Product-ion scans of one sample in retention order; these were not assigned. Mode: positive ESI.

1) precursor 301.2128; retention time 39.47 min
m/z 91.053   39, 120.159   28, 178.125   26, 181.158   23, 212.233   58, 263.235   27, 266.264   32, 277.092   30, 282.277   70, 299.109   31, 299.150   19, 299.181   34, 299.240   61, 299.305   30, 301.216   100

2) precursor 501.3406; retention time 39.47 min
m/z 118.125   20, 125.092   15, 145.972   17, 165.112   12, 167.065   16, 217.109   19, 217.138   14, 220.126   17, 232.130   20, 242.123   14, 243.192   14, 288.074   18, 319.137   17, 342.212   16, 349.253   16, 373.204   12, 392.387   15, 395.225   20, 434.340   12, 477.339   14, 484.305   14, 485.312   15, 498.346   17, 498.822   19, 499.282   14, 499.334   41, 499.386   38, 501.341   100

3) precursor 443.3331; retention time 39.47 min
m/z 84.043   15, 157.117   21, 184.907   14, 202.114   15, 208.142   18, 228.027   18, 244.257   17, 285.175   20, 303.074   14, 323.118   14, 325.205   20, 354.281   20, 358.242   16, 361.233   15, 372.156   13, 373.217   17, 377.263   84, 378.272   26, 399.233   17, 400.259   23, 405.260   17, 431.237   18, 440.259   15, 440.325   16, 441.260   19, 441.317   26, 441.374   21, 443.335   100

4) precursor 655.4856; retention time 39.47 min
m/z 186.074   19, 214.112   19, 220.182   18, 222.125   25, 222.917   19, 223.093   21, 226.956   26, 288.061   19, 317.214   21, 335.220   21, 339.247   31, 349.209   75, 350.217   27, 351.211   24, 358.144   21, 365.126   21, 373.212   18, 423.495   18, 453.202   20, 485.317   20, 540.337   19, 585.454   22, 586.296   18, 590.527   21, 648.911   21, 653.422   100, 653.927   19, 655.491   67

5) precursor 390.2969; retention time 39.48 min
m/z 67.954   3, 107.100   4, 122.081   5, 138.981   6, 147.094   5, 149.129   4, 163.013   3, 167.042   4, 174.127   8, 175.154   3, 218.162   4, 221.095   4, 253.102   5, 255.026   8, 255.077   4, 271.060   4, 297.148   4, 314.323   4, 323.211   4, 342.149   4, 349.264   4, 355.128   4, 364.195   4, 378.058   4, 387.248   4, 387.286   5, 388.296   6, 390.298   100

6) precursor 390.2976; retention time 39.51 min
m/z 92.049   4, 110.062   3, 118.064   4, 122.065   3, 129.022   4, 148.096   4, 149.015   3, 174.123   4, 187.049   3, 195.038   4, 207.059   3, 237.179   3, 250.105   3, 256.037   7, 281.029   5, 302.036   3, 323.189   5, 325.105   4, 328.200   3, 336.678   3, 369.293   3, 374.246   3, 375.872   3, 376.153   3, 387.247   9, 387.842   3, 388.282   8, 390.298   100

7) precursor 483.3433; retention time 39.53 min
m/z 158.964   10, 178.077   12, 188.107   10, 188.986   10, 189.079   11, 209.013   11, 216.128   13, 237.044   10, 265.133   12, 346.223   11, 349.202   10, 350.208   20, 373.213   10, 392.266   9, 417.187   10, 423.131   11, 431.286   13, 437.222   10, 439.121   10, 441.122   9, 457.119   10, 463.288   11, 464.338   10, 465.342   10, 466.230   9, 481.273   29, 481.356   31, 483.341   100

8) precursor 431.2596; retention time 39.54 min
m/z 138.992   12, 176.110   30, 176.784   12, 178.124   14, 190.124   20, 193.051   16, 210.995   14, 218.156   89, 228.996   16, 242.158   14, 254.068   18, 255.138   16, 263.746   14, 267.102   14, 282.186   18, 334.165   13, 343.287   15, 357.238   12, 378.253   12, 391.266   12, 395.255   14, 398.106   14, 400.228   13, 419.268   60, 429.214   16, 429.265   39, 429.317   72, 431.261   100

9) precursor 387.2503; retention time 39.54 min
m/z 118.904   46, 151.069   42, 171.030   37, 176.835   35, 177.036   41, 199.047   36, 220.909   56, 250.042   52, 257.976   36, 262.175   40, 275.195   42, 279.884   44, 287.137   39, 301.232   38, 306.283   38, 311.154   39, 316.315   48, 317.200   42, 318.214   33, 342.135   33, 345.215   38, 364.955   37, 375.213   47, 375.938   40, 384.251   35, 384.322   36, 385.237   56, 385.299   100

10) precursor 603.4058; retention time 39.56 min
m/z 147.120   12, 216.068   9, 232.125   11, 248.131   10, 261.168   11, 267.177   14, 290.175   10, 324.195   10, 341.172   11, 345.247   11, 347.275   11, 372.276   11, 438.912   9, 467.287   10, 469.280   13, 517.201   9, 531.236   12, 541.351   12, 576.447   10, 585.349   9, 585.402   9, 589.239   12, 595.910   9, 600.884   10, 601.325   12, 601.401   11, 601.451   37, 603.409   100

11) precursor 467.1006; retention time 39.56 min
m/z 131.086   14, 137.088   16, 172.114   12, 188.104   14, 197.088   14, 200.106   13, 202.119   11, 217.130   12, 242.127   11, 272.224   15, 316.152   12, 334.171   14, 340.353   13, 345.214   17, 364.295   15, 369.128   13, 399.249   13, 419.917   16, 423.229   12, 447.266   23, 448.266   14, 448.308   12, 450.290   13, 452.242   13, 465.259   22, 465.329   100, 465.395   12, 467.099   60

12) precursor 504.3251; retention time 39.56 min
m/z 136.063   77, 137.104   54, 160.114   62, 201.928   59, 202.110   74, 216.134   77, 224.089   61, 260.821   68, 268.176   65, 351.226   77, 353.227   55, 368.215   75, 393.145   68, 403.198   62, 415.381   67, 429.327   67, 433.359   58, 436.308   64, 447.277   70, 455.335   58, 460.267   72, 465.334   59, 469.297   54, 487.265   64, 488.306   58, 501.269   70, 501.462   64, 502.342   100

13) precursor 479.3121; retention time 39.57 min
m/z 202.119   30, 209.122   37, 215.133   29, 220.115   25, 289.136   29, 298.205   28, 315.036   30, 315.230   31, 334.209   26, 362.297   27, 366.366   26, 379.181   25, 408.113   35, 419.123   28, 424.273   32, 431.361   36, 433.322   28, 439.125   44, 441.291   26, 458.387   33, 465.332   26, 476.384   52, 476.972   27, 477.233   25, 477.274   37, 477.345   29, 477.389   41, 479.309   100

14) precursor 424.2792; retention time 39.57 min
m/z 113.061   44, 119.091   36, 179.127   50, 241.808   40, 272.217   38, 291.882   44, 308.913   29, 309.102   39, 323.193   35, 324.353   42, 328.280   38, 354.143   26, 355.147   39, 374.097   39, 379.212   47, 382.188   38, 394.202   33, 405.353   57, 407.334   30, 421.231   90, 421.314   96, 421.330   27, 421.341   44, 422.129   33, 422.200   46, 422.268   39, 422.361   36, 424.283   100

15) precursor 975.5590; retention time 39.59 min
m/z 144.077   9, 278.179   9, 311.210   8, 311.260   24, 317.207   10, 369.204   8, 392.309   8, 413.243   9, 449.319   11, 467.308   12, 499.391   10, 513.350   9, 527.314   9, 529.326   9, 529.468   10, 530.260   8, 609.302   8, 647.555   8, 665.452   9, 681.359   12, 681.442   11, 686.438   8, 849.456   9, 970.600   9, 972.527   12, 972.719   8, 973.642   8, 975.567   100

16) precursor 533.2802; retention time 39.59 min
m/z 125.028   13, 148.005   11, 173.086   12, 191.061   12, 201.118   14, 213.133   11, 263.261   12, 280.196   11, 289.123   11, 309.945   12, 332.288   12, 342.245   14, 388.258   12, 433.143   12, 433.181   11, 440.505   17, 441.261   11, 444.367   15, 463.220   12, 466.359   11, 467.288   15, 509.280   14, 522.139   13, 530.388   16, 531.324   11, 531.385   39, 531.495   16, 533.286   100

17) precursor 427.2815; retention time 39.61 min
m/z 49.971   10, 97.104   11, 121.096   10, 147.118   11, 149.054   12, 159.118   13, 191.110   14, 199.165   11, 217.050   12, 242.281   11, 301.138   12, 311.294   10, 320.079   10, 339.997   11, 357.225   11, 359.127   13, 359.221   12, 368.356   12, 370.214   11, 385.258   13, 398.212   12, 403.389   16, 408.345   10, 422.996   14, 424.279   28, 424.449   11, 425.287   36, 427.280   100

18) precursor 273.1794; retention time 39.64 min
m/z 64.919   16, 93.057   12, 110.101   15, 134.100   12, 145.103   13, 148.984   14, 149.098   14, 158.975   11, 161.094   12, 162.156   14, 175.106   14, 187.126   14, 188.131   14, 194.006   13, 202.120   14, 205.157   16, 210.090   13, 215.056   16, 217.162   14, 230.223   15, 231.134   12, 241.146   12, 257.111   13, 259.175   18, 261.190   14, 271.119   14, 271.191   20, 273.180   100

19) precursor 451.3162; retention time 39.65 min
m/z 137.097   7, 151.027   8, 151.118   8, 152.109   8, 163.155   8, 215.071   7, 215.135   7, 276.083   6, 276.232   8, 308.161   6, 311.185   7, 315.124   7, 317.217   6, 351.289   8, 356.828   6, 367.356   6, 369.200   8, 381.243   21, 382.245   8, 384.271   6, 413.174   6, 413.287   8, 436.270   6, 439.687   6, 448.344   10, 449.286   47, 449.378   7, 451.321   100

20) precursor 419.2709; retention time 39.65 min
m/z 122.112   27, 145.060   23, 147.118   25, 178.125   33, 185.118   22, 208.814   23, 217.150   26, 223.839   24, 269.980   31, 273.245   24, 278.119   21, 278.212   22, 282.180   24, 293.140   22, 314.143   23, 318.139   22, 348.286   100, 349.209   46, 349.295   80, 350.214   25, 350.301   21, 351.249   49, 355.169   22, 386.195   21, 401.218   25, 417.268   38, 417.311   70, 419.273   37

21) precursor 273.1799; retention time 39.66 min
m/z 106.065   11, 113.902   10, 121.103   9, 124.120   12, 134.059   4, 144.089   10, 171.123   13, 189.147   11, 212.239   10, 212.912   7, 214.118   4, 217.165   11, 224.742   8, 228.142   11, 230.222   7, 254.135   11, 267.141   15, 271.066   13, 273.182   100

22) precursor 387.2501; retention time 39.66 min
m/z 97.071   5, 118.043   4, 126.053   4, 135.076   3, 141.127   4, 143.014   4, 199.072   4, 226.082   4, 237.151   4, 243.084   4, 248.108   3, 279.917   3, 297.148   4, 317.139   4, 318.210   6, 318.945   5, 321.233   5, 323.196   5, 324.198   4, 345.043   5, 351.931   3, 364.082   5, 384.255   4, 384.306   4, 384.420   4, 385.233   4, 385.290   8, 387.250   100

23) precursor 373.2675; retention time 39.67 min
m/z 105.936   8, 165.829   9, 187.929   8, 191.089   9, 197.021   10, 232.130   10, 233.138   10, 237.801   8, 271.138   8, 273.209   9, 287.221   13, 289.978   8, 293.256   8, 301.042   9, 301.232   10, 304.121   8, 329.217   9, 333.148   9, 334.227   8, 338.213   8, 356.233   11, 357.234   8, 359.983   11, 370.038   8, 371.178   11, 371.252   26, 371.305   9, 373.271   100

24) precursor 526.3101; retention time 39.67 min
m/z 134.021   20, 166.067   26, 172.115   32, 198.971   18, 201.942   16, 204.104   19, 216.139   30, 217.153   23, 240.113   21, 246.072   29, 273.179   59, 286.184   29, 325.206   18, 337.241   17, 355.162   18, 356.265   18, 455.050   21, 483.342   100, 484.352   24, 487.115   17, 510.328   22, 513.341   28, 517.766   20, 523.375   31, 524.331   34, 524.376   44, 524.805   23, 526.315   85

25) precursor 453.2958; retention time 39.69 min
m/z 121.982   6, 181.081   8, 202.125   8, 266.280   7, 298.195   6, 305.044   8, 313.107   7, 331.386   6, 339.198   7, 341.138   6, 341.274   6, 346.186   7, 352.371   7, 377.238   7, 382.300   7, 383.221   7, 385.304   6, 386.285   6, 410.825   6, 414.267   6, 421.250   6, 423.863   8, 429.669   6, 433.300   6, 450.303   14, 451.271   22, 451.319   68, 453.297   100

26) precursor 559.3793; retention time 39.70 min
m/z 119.086   12, 145.098   13, 166.090   15, 174.131   12, 177.096   12, 202.117   18, 235.103   12, 261.164   15, 286.207   16, 331.174   14, 425.288   18, 427.281   19, 427.293   13, 474.360   13, 493.311   12, 496.390   19, 515.334   14, 519.302   20, 530.671   14, 544.380   13, 556.358   30, 556.400   20, 556.686   13, 556.846   14, 557.308   14, 557.347   25, 557.423   19, 559.381   100

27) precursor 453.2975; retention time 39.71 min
m/z 48.943   5, 120.087   9, 148.118   6, 188.046   6, 198.066   6, 230.153   6, 283.123   5, 284.121   6, 288.246   6, 317.210   6, 319.232   6, 324.366   6, 325.187   7, 367.261   8, 380.226   7, 382.175   6, 382.778   7, 388.242   7, 389.264   6, 408.377   6, 413.272   6, 425.338   6, 439.870   8, 448.956   7, 450.295   12, 451.244   13, 451.317   56, 453.296   100

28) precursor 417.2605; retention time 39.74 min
m/z 140.820   12, 149.022   14, 157.122   13, 167.081   13, 174.086   13, 202.122   17, 213.167   14, 245.854   21, 282.183   16, 299.188   14, 301.249   13, 322.767   13, 340.895   14, 348.286   71, 349.178   12, 349.208   23, 349.287   44, 350.272   13, 351.243   41, 352.061   12, 353.275   23, 361.195   14, 373.304   12, 374.339   15, 414.277   12, 415.172   20, 415.281   25, 417.259   100

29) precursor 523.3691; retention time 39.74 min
m/z 119.021   22, 134.017   20, 137.057   25, 172.100   26, 188.019   23, 188.102   31, 225.171   24, 246.088   28, 273.181   100, 274.178   21, 293.344   22, 315.219   22, 373.269   21, 379.106   21, 387.231   24, 391.289   21, 403.260   26, 420.222   21, 437.150   21, 451.328   21, 453.298   44, 454.307   57, 455.293   39, 459.319   21, 469.361   24, 483.340   61, 520.329   22, 521.323   46

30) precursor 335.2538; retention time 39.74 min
m/z 91.053   19, 108.046   100, 126.050   23, 137.055   23, 174.094   30, 188.106   28, 217.232   34, 224.107   34, 236.105   28, 240.150   28, 253.206   15, 254.252   9, 266.047   17, 273.754   23, 277.171   21, 291.192   18, 294.196   30, 307.892   30, 330.734   13, 332.328   45, 333.154   25, 333.198   34, 333.241   69, 333.334   37, 335.252   87

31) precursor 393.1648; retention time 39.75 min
m/z 87.007   10, 123.041   9, 132.081   8, 137.079   9, 149.023   12, 159.040   9, 174.126   9, 219.041   10, 224.118   11, 227.030   13, 243.170   11, 255.024   59, 256.132   9, 263.241   8, 264.142   9, 284.041   8, 301.203   8, 323.194   18, 323.275   12, 324.095   9, 324.203   9, 325.151   13, 351.852   9, 378.904   13, 390.300   16, 391.200   9, 391.282   32, 393.166   100

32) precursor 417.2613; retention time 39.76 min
m/z 132.983   17, 154.125   15, 161.066   12, 188.111   19, 229.128   18, 243.003   14, 257.120   13, 265.806   17, 290.852   19, 293.143   12, 299.205   18, 334.947   18, 348.287   33, 349.178   14, 349.209   21, 349.292   21, 351.206   25, 351.250   51, 359.179   14, 373.269   11, 383.183   13, 412.365   13, 414.265   15, 414.295   16, 415.209   12, 415.293   13, 415.311   13, 417.257   100

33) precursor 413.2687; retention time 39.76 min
m/z 143.083   29, 148.065   32, 149.090   28, 201.055   35, 201.143   41, 203.150   33, 231.068   27, 232.066   30, 233.079   83, 239.161   40, 272.259   28, 287.136   32, 289.141   49, 290.164   28, 294.179   33, 301.156   33, 303.233   30, 344.193   41, 347.155   38, 348.289   32, 349.278   43, 360.118   29, 366.167   33, 376.338   29, 392.273   28, 399.193   29, 411.296   55, 413.272   100

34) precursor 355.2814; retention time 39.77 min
m/z 91.982   9, 109.101   13, 140.146   11, 145.093   14, 163.152   13, 202.131   15, 209.081   13, 222.116   13, 244.179   14, 245.231   11, 265.174   10, 265.246   10, 270.156   18, 313.209   12, 331.302   14, 332.269   14, 337.302   13, 338.344   11, 340.344   8, 342.167   7, 350.286   9, 352.284   8, 353.155   10, 353.210   11, 353.259   13, 353.297   10, 353.372   14, 355.282   100

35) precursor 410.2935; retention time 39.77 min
m/z 97.969   11, 129.911   13, 149.136   15, 157.102   14, 164.158   15, 178.217   16, 191.102   11, 226.947   13, 231.063   26, 232.178   15, 233.101   12, 233.958   17, 273.180   21, 285.064   12, 298.270   12, 304.176   14, 304.228   15, 321.785   12, 329.931   15, 341.159   12, 343.176   12, 343.220   13, 345.242   14, 369.142   12, 371.175   13, 374.297   18, 393.368   14, 410.294   100

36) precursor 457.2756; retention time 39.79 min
m/z 80.074   12, 138.007   13, 194.075   11, 198.130   11, 233.159   10, 246.803   12, 247.088   11, 264.239   11, 323.207   14, 335.304   13, 337.218   15, 362.156   11, 368.233   10, 373.269   13, 376.238   10, 386.210   19, 391.282   17, 392.293   11, 411.255   11, 413.283   11, 414.272   10, 443.339   20, 454.296   29, 454.338   27, 454.528   12, 455.241   11, 455.299   71, 457.273   100

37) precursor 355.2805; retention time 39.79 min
m/z 143.090   4, 196.100   15, 237.084   8, 242.198   16, 243.065   11, 244.161   9, 248.186   5, 269.856   3, 271.154   10, 294.299   9, 298.184   10, 311.164   16, 313.160   12, 313.208   10, 313.294   11, 326.235   13, 331.309   12, 332.298   14, 338.227   12, 340.352   10, 344.729   10, 352.363   11, 353.159   11, 353.263   26, 353.275   22, 355.280   100

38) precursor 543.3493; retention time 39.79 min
m/z 97.100   16, 105.074   17, 142.078   14, 150.046   15, 157.080   17, 168.069   31, 187.041   18, 232.133   18, 244.089   14, 252.115   13, 260.169   20, 277.151   14, 284.296   16, 356.159   17, 409.185   16, 426.241   15, 431.286   15, 453.849   20, 473.329   14, 475.308   15, 483.425   16, 524.385   14, 525.278   15, 526.350   17, 540.850   17, 541.308   17, 541.356   15, 543.352   100

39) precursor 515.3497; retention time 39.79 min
m/z 150.090   8, 177.080   7, 202.086   7, 209.199   9, 217.217   7, 218.118   8, 227.133   7, 237.074   10, 239.115   8, 270.192   7, 302.185   8, 321.960   8, 349.148   7, 381.243   7, 390.050   7, 395.300   8, 441.210   7, 451.285   7, 457.207   10, 477.273   9, 495.314   8, 503.969   8, 512.241   7, 512.313   8, 512.363   11, 513.344   32, 513.398   21, 515.350   100

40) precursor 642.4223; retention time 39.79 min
m/z 133.084   18, 158.970   21, 178.087   17, 215.179   15, 228.818   19, 313.191   19, 321.297   23, 349.264   18, 353.226   20, 365.188   17, 372.263   15, 391.210   20, 391.304   28, 415.944   14, 447.242   15, 495.429   15, 508.372   14, 512.003   16, 544.385   19, 559.393   36, 624.372   18, 628.424   16, 638.456   14, 639.406   33, 639.494   17, 639.909   14, 640.490   29, 642.416   100

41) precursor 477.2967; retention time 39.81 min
m/z 73.950   66, 108.842   84, 137.006   79, 146.113   70, 157.075   84, 171.040   70, 188.101   68, 212.080   100, 244.130   70, 274.183   79, 278.192   77, 286.177   80, 315.233   66, 334.176   80, 339.150   66, 345.239   91, 356.854   70, 366.378   84, 367.375   79, 401.214   100, 409.152   68, 409.299   77, 410.168   71, 410.307   68, 425.137   77, 437.317   75, 462.317   93, 475.299   86

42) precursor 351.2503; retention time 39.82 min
m/z 174.081   14, 193.079   14, 211.111   19, 243.081   20, 248.102   18, 255.131   16, 263.125   19, 277.221   15, 293.177   14, 298.174   20, 305.169   8, 309.237   19, 310.228   19, 311.192   20, 322.139   24, 323.686   24, 330.145   15, 331.306   17, 333.387   10, 335.169   8, 335.905   9, 348.285   23, 348.346   19, 349.183   50, 349.228   47, 349.273   100

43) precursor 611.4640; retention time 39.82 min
m/z 46.945   24, 175.156   28, 179.036   32, 188.079   29, 209.047   20, 214.989   23, 226.950   40, 239.078   21, 302.150   23, 305.232   29, 351.263   26, 358.133   23, 359.153   34, 399.233   27, 438.320   22, 464.239   21, 528.342   21, 543.353   38, 544.348   31, 545.360   22, 576.393   21, 578.860   22, 608.334   24, 608.369   26, 609.342   61, 609.401   100, 609.443   32, 611.461   89

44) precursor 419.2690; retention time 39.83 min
m/z 127.037   33, 166.151   25, 188.128   42, 195.229   26, 200.109   24, 228.139   30, 239.122   33, 242.932   29, 252.937   27, 282.198   38, 292.177   34, 293.137   36, 303.157   27, 305.183   27, 351.254   27, 352.259   26, 362.258   26, 362.898   28, 381.037   23, 382.187   31, 387.231   32, 401.206   27, 416.248   33, 417.255   80, 417.313   98, 417.343   76, 417.381   30, 419.272   100

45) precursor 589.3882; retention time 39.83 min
m/z 97.099   9, 137.064   12, 140.137   14, 151.145   9, 280.229   11, 304.225   10, 308.186   9, 309.293   9, 324.259   9, 343.217   11, 349.171   13, 359.202   9, 378.386   11, 381.290   10, 423.212   11, 450.310   10, 455.313   11, 527.346   11, 532.377   11, 543.170   10, 546.331   9, 567.916   9, 574.337   11, 586.292   11, 587.354   17, 587.415   19, 587.560   21, 589.386   100

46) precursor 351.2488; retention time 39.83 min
m/z 107.966   33, 137.078   17, 153.056   32, 165.094   19, 222.912   33, 223.122   23, 251.163   37, 261.222   26, 263.167   35, 264.101   33, 283.107   20, 292.272   7, 305.214   28, 313.294   20, 314.291   26, 330.199   25, 331.303   22, 332.176   35, 333.271   26, 338.180   22, 344.139   21, 348.280   23, 349.188   79, 349.238   30, 349.273   99, 349.353   25, 349.654   9, 351.249   100

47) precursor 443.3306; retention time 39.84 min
m/z 135.115   18, 136.077   15, 149.107   18, 151.076   18, 173.130   16, 176.155   19, 185.123   15, 194.119   18, 276.235   15, 279.125   15, 303.067   16, 321.172   16, 328.240   16, 345.238   15, 354.851   18, 367.296   19, 374.260   15, 375.212   16, 377.266   29, 378.265   15, 423.343   16, 426.241   15, 440.163   18, 440.261   15, 441.255   18, 441.270   18, 441.284   35, 443.336   100

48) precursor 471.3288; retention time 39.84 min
m/z 104.138   20, 129.986   18, 174.073   13, 190.122   13, 237.050   16, 238.956   18, 242.154   13, 265.142   14, 265.953   17, 281.126   14, 371.182   16, 375.178   16, 390.161   13, 402.758   20, 403.280   16, 414.295   12, 427.285   18, 427.338   13, 429.339   17, 441.265   18, 451.341   13, 468.342   13, 468.370   14, 469.168   18, 469.266   16, 469.324   51, 469.400   12, 471.326   100

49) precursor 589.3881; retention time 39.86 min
m/z 123.050   22, 129.989   17, 149.098   17, 156.070   21, 163.122   19, 188.044   17, 191.124   18, 209.029   18, 220.067   18, 285.105   19, 317.997   19, 387.278   16, 420.316   20, 436.220   17, 478.262   20, 533.332   16, 543.371   18, 554.365   16, 555.331   19, 559.355   18, 574.218   31, 575.382   16, 578.822   17, 586.523   16, 587.360   19, 587.416   35, 587.555   25, 589.388   100

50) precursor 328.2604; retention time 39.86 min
m/z 124.120   25, 162.988   22, 203.122   5, 219.209   14, 244.049   15, 259.124   15, 289.154   29, 289.220   15, 301.169   21, 309.283   24, 310.288   17, 313.178   20, 324.162   7, 326.171   19, 326.295   24, 326.401   17, 328.264   100

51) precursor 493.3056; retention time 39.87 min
m/z 116.056   9, 184.069   9, 187.041   14, 206.058   8, 213.112   10, 240.918   8, 242.923   9, 244.879   9, 254.252   9, 258.187   9, 335.216   8, 382.207   11, 432.216   8, 437.138   8, 445.226   8, 445.373   8, 448.244   8, 451.252   9, 453.319   10, 455.130   9, 471.026   11, 475.339   11, 490.350   9, 490.558   9, 491.234   9, 491.297   15, 491.346   8, 493.306   100

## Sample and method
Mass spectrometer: maXis
Study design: Mass spectrometry of mouse samples from a maternal immune stimulation model of autism. Samples cover feces, intestine, cecum, brain and serum, plus plant feed and control runs.
Dose: 10 mg per 100 uL
Run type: medium control
Material: plant feed
Study: Autism MIA mouse model 20140808
MassIVE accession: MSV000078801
